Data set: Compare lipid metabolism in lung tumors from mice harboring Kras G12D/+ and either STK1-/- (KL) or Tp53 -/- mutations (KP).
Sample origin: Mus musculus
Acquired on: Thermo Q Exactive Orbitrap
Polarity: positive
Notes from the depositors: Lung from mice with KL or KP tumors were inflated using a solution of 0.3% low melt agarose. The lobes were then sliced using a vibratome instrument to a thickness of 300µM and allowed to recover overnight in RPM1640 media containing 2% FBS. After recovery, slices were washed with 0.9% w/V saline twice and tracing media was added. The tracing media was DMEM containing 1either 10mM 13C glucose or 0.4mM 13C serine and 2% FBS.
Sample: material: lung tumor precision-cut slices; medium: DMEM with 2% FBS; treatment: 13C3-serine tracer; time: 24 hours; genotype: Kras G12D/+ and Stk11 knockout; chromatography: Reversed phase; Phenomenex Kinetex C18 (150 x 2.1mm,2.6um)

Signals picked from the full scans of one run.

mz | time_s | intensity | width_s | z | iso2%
845.534 | 634 | 9.3e5 | 9 | 1 | -
1463.978 | 634 | 6.1e5 | 4 | 1 | -
673.589 | 634 | 6.1e5 | 18 | 1 | -
623.385 | 635 | 1.3e6 | 5 | 1 | -
566.454 | 635 | 1.1e6 | 6 | 1 | -
680.522 | 635 | 1.6e6 | 5 | 1 | -
794.532 | 635 | 1.1e6 | 6 | - | -
759.495 | 636 | 7.1e6 | 5 | 1 | 10
817.498 | 636 | 2.9e6 | 6 | 1 | -
720.517 | 636 | 2.2e6 | 6 | 1 | -
843.515 | 636 | 2.0e6 | 10 | 1 | -
836.543 | 636 | 5.2e6 | 6 | 1 | -
647.503 | 636 | 3.9e6 | 6 | 1 | 9
809.517 | 636 | 2.6e6 | 6 | 1 | -
826.543 | 636 | 2.1e6 | 6 | 1 | 13
819.517 | 636 | 1.9e6 | 6 | 1 | -
561.487 | 636 | 1.7e6 | 6 | 1 | -
753.506 | 637 | 3.7e6 | 5 | 1 | 13
735.495 | 637 | 1.8e6 | 5 | 1 | -
661.527 | 637 | 7.1e5 | 5 | 1 | -
750.527 | 637 | 6.6e5 | 5 | 1 | -
719.569 | 637 | 6.4e5 | 6 | 1 | -
711.495 | 638 | 5.5e6 | 5 | 1 | 7
729.506 | 638 | 4.0e6 | 5 | 1 | 12
747.516 | 638 | 3.3e6 | 5 | 1 | 10
1540.008 | 638 | 6.3e5 | 6 | 1 | -
793.499 | 638 | 4.4e6 | 4 | 1 | -
926.575 | 638 | 1.3e6 | 5 | - | -
735.563 | 638 | 7.0e5 | 7 | 1 | -
762.507 | 639 | 1.1e6 | 5 | 1 | -
885.764 | 639 | 9.2e5 | 28 | - | -
592.470 | 639 | 1.1e6 | 6 | 1 | -
1513.992 | 639 | 9.6e5 | 4 | 1 | 110
824.579 | 639 | 9.1e5 | 15 | - | -
1492.010 | 640 | 2.1e6 | 4 | 1 | 61
759.458 | 640 | 6.1e5 | 6 | 1 | -
743.482 | 640 | 6.9e6 | 5 | 1 | 8
1463.977 | 640 | 2.6e6 | 4 | 1 | 43
780.552 | 640 | 1.2e6 | 7 | 1 | -
691.537 | 640 | 7.9e5 | 6 | - | -
724.510 | 640 | 7.7e5 | 6 | - | -
1441.995 | 641 | 6.7e6 | 5 | 1 | 41
948.781 | 641 | 8.4e5 | 16 | - | -
906.830 | 641 | 7.4e5 | 28 | - | -
785.511 | 642 | 5.6e6 | 5 | - | -
608.464 | 642 | 4.8e6 | 6 | 1 | -
1604.026 | 642 | 4.1e6 | 4 | 1 | 44
905.514 | 642 | 3.6e6 | 6 | 1 | 16
1459.024 | 642 | 9.6e5 | 5 | 1 | -
1621.053 | 642 | 8.2e5 | 4 | 1 | 59
715.921 | 642 | 6.4e5 | 6 | 2 | -
821.532 | 643 | 6.0e6 | 9 | 1 | 13
846.745 | 643 | 5.8e6 | 38 | - | -
822.564 | 643 | 5.7e6 | 8 | 1 | -
664.490 | 643 | 3.5e6 | 5 | 1 | 10
1766.058 | 643 | 2.7e6 | 4 | 1 | 45
778.523 | 643 | 2.0e6 | 17 | - | -
1430.836 | 643 | 1.5e6 | 6 | 1 | 35
854.539 | 643 | 1.2e6 | 9 | 1 | -
782.569 | 643 | 1.2e6 | 7 | 1 | -
587.503 | 643 | 1.6e6 | 5 | 1 | -
678.496 | 643 | 1.4e6 | 7 | - | -
904.570 | 643 | 7.3e5 | 5 | - | -
1783.084 | 643 | 7.0e5 | 4 | 1 | 67
786.513 | 644 | 2.6e6 | 6 | - | -
626.511 | 644 | 2.5e6 | 8 | - | -
922.776 | 644 | 2.2e6 | 30 | - | -
747.536 | 644 | 1.7e6 | 10 | - | -
947.779 | 644 | 1.6e6 | 48 | - | -
859.788 | 644 | 8.6e5 | 34 | - | -
776.543 | 644 | 8.5e5 | 5 | 1 | -
933.800 | 644 | 6.2e5 | 25 | - | -
779.522 | 644 | 5.2e6 | 5 | 1 | -
750.506 | 644 | 3.6e6 | 5 | 1 | -
761.511 | 644 | 2.1e6 | 5 | - | -
555.292 | 644 | 1.8e6 | 6 | 1 | -
1580.026 | 644 | 1.6e6 | 5 | 1 | -
794.722 | 644 | 1.3e6 | 21 | - | -
1556.026 | 644 | 1.1e6 | 4 | 1 | 51
802.596 | 644 | 9.7e5 | 7 | 1 | -
843.537 | 644 | 7.9e5 | 4 | - | -
764.522 | 644 | 7.6e5 | 5 | 1 | 71
977.826 | 644 | 7.5e5 | 13 | - | -
800.543 | 644 | 7.1e5 | 9 | 1 | -
611.503 | 644 | 7.1e5 | 9 | - | -
775.715 | 644 | 7.0e5 | 13 | - | -
773.615 | 644 | 6.8e5 | 14 | - | -
755.521 | 645 | 4.4e6 | 5 | 1 | 11
737.511 | 645 | 4.4e6 | 5 | - | -
1742.057 | 645 | 3.1e6 | 4 | 1 | 68
928.833 | 645 | 2.6e6 | 26 | - | -
790.559 | 645 | 1.8e6 | 4 | - | -
664.602 | 645 | 1.7e6 | 23 | - | -
815.563 | 645 | 1.3e6 | 9 | - | -
1759.085 | 645 | 7.9e5 | 4 | 1 | 67
603.292 | 645 | 6.9e5 | 5 | - | -
1718.058 | 645 | 4.2e6 | 4 | 1 | 53
773.532 | 645 | 3.0e6 | 4 | 1 | -
688.490 | 645 | 1.9e6 | 5 | 1 | -
857.514 | 645 | 1.8e6 | 5 | 1 | -
888.575 | 645 | 1.7e6 | 10 | 1 | -
952.833 | 645 | 1.6e6 | 14 | - | -
879.802 | 645 | 1.5e6 | 15 | - | -
1735.083 | 645 | 1.1e6 | 4 | 1 | 47
1670.058 | 645 | 8.9e5 | 3 | 1 | -
945.773 | 645 | 8.8e5 | 16 | - | -
871.548 | 645 | 8.1e5 | 5 | 1 | -
974.818 | 645 | 7.8e5 | 8 | 1 | -
907.796 | 645 | 7.3e5 | 25 | - | -
874.785 | 646 | 6.2e6 | 38 | 1 | 28
921.773 | 646 | 5.6e6 | 30 | - | -
881.514 | 646 | 3.5e6 | 5 | 1 | -
884.805 | 646 | 2.8e6 | 28 | - | -
1694.058 | 646 | 2.5e6 | 4 | 1 | 55
634.480 | 646 | 2.2e6 | 5 | 1 | -
853.538 | 646 | 2.1e6 | 4 | - | -
804.539 | 646 | 1.8e6 | 9 | - | -
994.785 | 646 | 1.6e6 | 15 | 1 | -
853.768 | 646 | 1.5e6 | 34 | - | -
905.825 | 646 | 1.2e6 | 27 | - | -
818.532 | 646 | 1.2e6 | 4 | 1 | -
734.496 | 646 | 9.9e5 | 10 | - | -
908.804 | 646 | 8.6e5 | 13 | - | -
583.507 | 646 | 8.1e5 | 8 | - | -
767.594 | 646 | 7.7e5 | 7 | - | -
770.532 | 646 | 2.8e6 | 5 | 1 | -
931.794 | 646 | 2.2e6 | 14 | - | -
856.776 | 646 | 1.7e6 | 44 | - | -
997.795 | 646 | 1.6e6 | 26 | 1 | 34
798.736 | 646 | 1.2e6 | 42 | 1 | -
840.569 | 646 | 9.9e5 | 10 | - | -
877.795 | 647 | 7.1e6 | 40 | - | -
800.580 | 647 | 2.1e6 | 14 | - | -
974.795 | 647 | 1.7e6 | 32 | - | -
881.778 | 647 | 1.6e6 | 36 | - | -
794.532 | 647 | 1.4e6 | 4 | - | -
944.769 | 647 | 1.4e6 | 28 | - | -
882.753 | 647 | 1.1e6 | 27 | 1 | -
829.539 | 647 | 1.0e6 | 8 | 1 | -
1678.041 | 647 | 9.5e5 | 4 | 1 | -
864.574 | 647 | 6.9e5 | 14 | 1 | -
989.694 | 647 | 6.1e5 | 5 | - | -
512.467 | 647 | 5.5e6 | 7 | 1 | -
817.498 | 647 | 3.4e6 | 5 | 1 | -
647.421 | 647 | 3.4e6 | 5 | 1 | -
537.487 | 647 | 2.9e6 | 5 | 1 | -
579.508 | 647 | 2.2e6 | 5 | 1 | -
665.432 | 647 | 1.4e6 | 4 | 1 | -
687.543 | 647 | 1.0e6 | 8 | - | -
795.726 | 647 | 1.0e6 | 8 | - | -
1672.069 | 647 | 8.9e5 | 5 | - | -
709.500 | 647 | 6.1e5 | 3 | - | -
1630.042 | 648 | 3.1e6 | 4 | 1 | -
1654.042 | 648 | 2.1e6 | 4 | 1 | -
1468.011 | 648 | 1.0e6 | 7 | 1 | -
1647.069 | 648 | 9.3e5 | 4 | 1 | -
699.543 | 648 | 7.6e5 | 10 | - | -
1566.025 | 648 | 4.6e6 | 6 | 1 | 46
1590.025 | 648 | 3.0e6 | 4 | 1 | 60
1582.040 | 648 | 1.9e6 | 4 | 1 | 82
1623.068 | 648 | 1.2e6 | 5 | 1 | -
892.568 | 648 | 1.2e6 | 4 | 1 | -
1564.008 | 648 | 1.1e6 | 5 | 1 | -
1243.751 | 648 | 6.8e5 | 10 | 1 | -
926.574 | 649 | 3.7e6 | 7 | 1 | 19
1606.041 | 649 | 3.6e6 | 5 | 1 | 72
909.547 | 649 | 2.2e6 | 7 | 1 | 15
1473.015 | 649 | 1.2e6 | 7 | - | -
1450.019 | 649 | 1.2e6 | 6 | 1 | -
826.558 | 649 | 1.1e6 | 9 | 1 | 69
868.569 | 649 | 1.0e6 | 7 | 1 | -
711.495 | 649 | 8.1e5 | 6 | - | -
1559.053 | 650 | 3.3e6 | 5 | 1 | 50
617.514 | 650 | 8.5e5 | 4 | - | -
965.695 | 650 | 6.5e5 | 4 | 1 | -
718.557 | 650 | 5.7e6 | 7 | 1 | -
1656.054 | 650 | 1.9e6 | 9 | - | -
806.565 | 650 | 1.3e6 | 8 | - | -
1474.019 | 650 | 1.2e6 | 7 | - | -
753.506 | 650 | 1.1e6 | 7 | - | -
1610.062 | 650 | 8.0e5 | 7 | - | -
1511.053 | 651 | 5.5e6 | 5 | 1 | 48
1535.053 | 651 | 3.8e6 | 5 | 1 | 48
730.508 | 651 | 9.0e5 | 7 | - | -
1680.054 | 651 | 8.5e5 | 9 | 1 | -
1516.007 | 651 | 2.5e6 | 8 | 1 | -
1449.015 | 651 | 1.8e6 | 7 | - | -
809.542 | 651 | 1.6e6 | 7 | 1 | -
798.563 | 652 | 5.4e6 | 12 | 1 | -
1657.060 | 652 | 2.0e6 | 6 | - | -
1649.083 | 652 | 1.2e6 | 6 | 1 | 59
801.550 | 652 | 9.5e5 | 6 | - | -
1538.062 | 652 | 8.2e5 | 5 | - | -
1354.973 | 652 | 7.5e5 | 4 | - | -
769.498 | 652 | 7.1e6 | 8 | 1 | -
1632.056 | 652 | 5.5e6 | 6 | 1 | 47
793.498 | 652 | 2.8e6 | 9 | 1 | -
538.482 | 652 | 1.9e6 | 7 | 1 | -
1609.058 | 652 | 1.8e6 | 7 | - | -
1540.006 | 652 | 1.6e6 | 7 | 1 | -
